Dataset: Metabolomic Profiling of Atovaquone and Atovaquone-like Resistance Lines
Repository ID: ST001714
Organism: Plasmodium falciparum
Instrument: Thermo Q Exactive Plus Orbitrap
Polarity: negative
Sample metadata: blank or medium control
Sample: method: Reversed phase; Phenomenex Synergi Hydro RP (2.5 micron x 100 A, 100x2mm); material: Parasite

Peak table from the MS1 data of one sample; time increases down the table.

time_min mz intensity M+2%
0.88 396.982 5.5e4 -
0.89 551.032 3.0e5 4
0.89 255.107 2.9e5 -
0.89 403.000 1.7e5 4
0.89 633.035 1.5e5 -
0.89 238.994 1.3e5 8
0.89 291.007 1.2e5 -
0.89 715.038 8.2e4 -
0.89 419.113 7.7e4 -
0.89 567.006 6.5e4 -
0.89 333.054 5.9e4 -
0.91 337.110 1.6e5 -
0.91 501.116 4.9e4 -
0.92 280.978 1.1e5 -
0.93 140.999 5.8e4 -
0.93 185.043 5.7e4 -
0.93 282.957 5.2e4 -
0.94 260.975 1.0e5 -
0.94 314.978 6.9e4 -
0.95 116.972 3.0e5 -
0.95 118.969 1.1e5 -
0.95 280.934 6.1e4 -
0.97 385.080 6.9e4 -
0.99 226.121 1.0e5 -
1.01 303.077 1.5e5 6
1.02 178.973 2.8e5 -
1.02 140.995 4.9e4 -
1.03 202.987 9.4e4 -
1.07 325.206 1.1e5 -
1.10 300.158 1.7e5 29
1.11 174.887 6.7e4 -
1.12 232.975 3.5e5 -
1.12 263.993 3.0e5 6
1.12 159.939 2.2e5 -
1.12 160.935 1.7e5 -
1.12 236.971 1.4e5 -
1.12 201.957 1.4e5 -
1.12 103.040 1.3e5 -
1.12 203.972 9.7e4 -
1.12 216.854 7.5e4 -
1.12 154.928 6.4e4 -
1.12 221.983 5.8e4 -
1.12 254.959 5.6e4 -
1.12 191.073 5.2e4 -
1.12 247.982 4.9e4 -
1.13 196.895 5.8e4 -
1.14 368.229 9.5e4 -
1.15 192.958 1.4e5 -
1.15 156.944 7.5e4 -
1.15 183.005 7.2e4 -
1.15 174.947 7.1e4 -
1.19 145.062 7.9e4 -
1.20 156.028 7.8e4 -
1.22 294.004 2.4e5 -
1.22 281.105 2.1e5 -
1.22 239.016 1.9e5 -
1.22 181.027 1.4e5 -
1.22 361.052 1.0e5 -
1.22 313.023 9.9e4 -
1.22 135.045 9.3e4 -
1.22 104.035 9.3e4 -
1.22 299.051 8.7e4 -
1.22 295.012 8.4e4 -
1.22 266.981 6.4e4 -
1.22 115.040 6.3e4 -
1.22 140.995 6.2e4 -
1.22 225.036 5.1e4 -
1.23 114.934 2.8e5 -
1.23 145.062 2.8e5 -
1.23 273.082 1.0e5 -
1.23 295.064 8.0e4 -
1.23 421.064 7.9e4 -
1.23 301.005 7.6e4 -
1.23 270.119 7.6e4 -
1.23 172.958 5.4e4 -
1.24 181.114 2.4e5 -
1.24 313.125 1.1e5 -
1.24 320.989 5.8e4 -
1.24 483.109 5.1e4 -
1.25 428.062 1.9e5 -
1.25 89.022 1.6e5 -
1.25 325.100 5.2e4 -
1.26 180.725 3.1e5 -
1.26 181.121 1.9e5 -
1.26 89.024 1.8e5 -
1.26 241.038 1.0e5 -
1.26 258.091 7.9e4 -
1.26 423.117 7.7e4 -
1.26 339.202 7.1e4 -
1.26 101.023 5.8e4 -
1.26 85.028 5.1e4 -
1.26 116.921 5.1e4 -
1.27 370.140 3.6e5 -
1.27 405.107 2.1e5 -
1.27 181.035 1.8e5 -
1.27 181.417 1.5e5 -
1.27 181.300 8.6e4 -
1.27 300.007 7.4e4 -
1.27 228.072 7.3e4 -
1.27 161.045 5.8e4 -
1.27 621.126 4.9e4 -
1.28 181.419 1.6e5 -
1.28 312.166 1.1e5 -
1.28 113.024 1.0e5 -
1.28 385.132 7.4e4 -
1.29 114.934 3.4e5 -
1.29 89.023 1.8e5 -
1.29 181.337 1.4e5 -
1.29 387.109 1.2e5 -
1.29 89.024 1.1e5 -
1.29 180.807 1.0e5 -
1.29 387.096 9.7e4 -
1.29 164.064 9.5e4 -
1.29 270.127 8.3e4 -
1.29 312.130 7.8e4 -
1.29 180.805 7.4e4 -
1.29 297.119 7.4e4 -
1.29 399.127 6.8e4 -
1.29 272.107 6.8e4 -
1.30 228.080 1.7e5 -
1.30 300.130 1.7e5 -
1.30 101.024 1.6e5 -
1.30 389.147 1.4e5 -
1.30 445.153 1.4e5 -
1.30 180.843 1.1e5 -
1.30 244.067 8.8e4 -
1.30 414.067 8.6e4 -
1.30 401.130 5.1e4 -
1.30 523.187 4.9e4 -
1.31 96.969 3.1e5 -
1.31 407.115 1.2e5 -
1.31 119.035 1.1e5 -
1.31 103.040 1.1e5 -
1.31 179.056 8.9e4 -
1.31 521.139 7.2e4 -
1.31 320.989 5.9e4 -
1.31 182.092 5.6e4 -
1.31 642.104 5.1e4 -
1.32 366.158 8.8e4 -
1.32 241.057 5.5e4 -
1.33 181.041 3.5e5 -
1.33 181.029 2.4e5 -
1.33 461.127 6.9e4 -
1.33 479.092 4.9e4 -
1.34 181.301 9.7e4 -
1.35 180.841 5.3e4 -
1.35 296.135 5.2e4 -
1.36 181.024 1.1e5 -
1.36 255.072 5.2e4 -
1.37 158.939 1.7e5 -
1.37 89.023 1.2e5 -
1.38 103.040 1.2e5 -
1.38 181.022 1.0e5 -
1.38 245.042 8.3e4 -
1.38 419.070 5.9e4 -
1.38 207.068 1.9e5 -
1.38 116.972 1.3e5 -
1.38 620.123 1.2e5 -
1.38 345.078 8.4e4 -
1.38 341.181 8.0e4 -
1.38 303.108 7.5e4 -
1.39 339.061 2.9e5 -
1.39 399.082 2.4e5 -
1.39 191.073 2.4e5 -
1.39 280.108 1.7e5 -
1.39 297.012 1.6e5 -
1.39 299.051 1.0e5 -
1.39 269.088 8.4e4 -
1.39 373.152 8.4e4 -
1.39 179.057 7.2e4 -
1.39 275.054 6.9e4 -
1.39 665.188 5.9e4 -
1.42 405.099 1.5e5 -
1.42 315.130 8.5e4 -
1.42 190.077 6.6e4 -
1.43 294.004 2.8e5 -
1.43 165.077 1.7e5 -
1.43 89.024 1.4e5 -
1.43 266.981 6.8e4 -
1.43 291.085 6.0e4 -
1.43 116.921 5.9e4 -
1.43 225.036 5.3e4 -
1.49 247.999 7.5e4 -
1.49 135.066 6.6e4 -
1.49 223.118 6.3e4 -
1.50 233.043 4.9e4 -
1.52 280.997 5.4e4 -
1.53 261.038 1.7e5 -
1.53 251.113 1.3e5 -
1.53 267.108 5.6e4 -
1.53 398.051 5.5e4 -
1.53 327.130 5.2e4 -
1.54 275.993 1.0e5 -
1.54 116.921 5.3e4 -
1.58 161.045 5.1e4 -
1.60 193.072 7.8e4 -
1.64 116.921 5.6e4 -
1.69 116.921 6.4e4 -
1.69 221.024 5.7e4 -
1.71 191.056 1.0e5 -
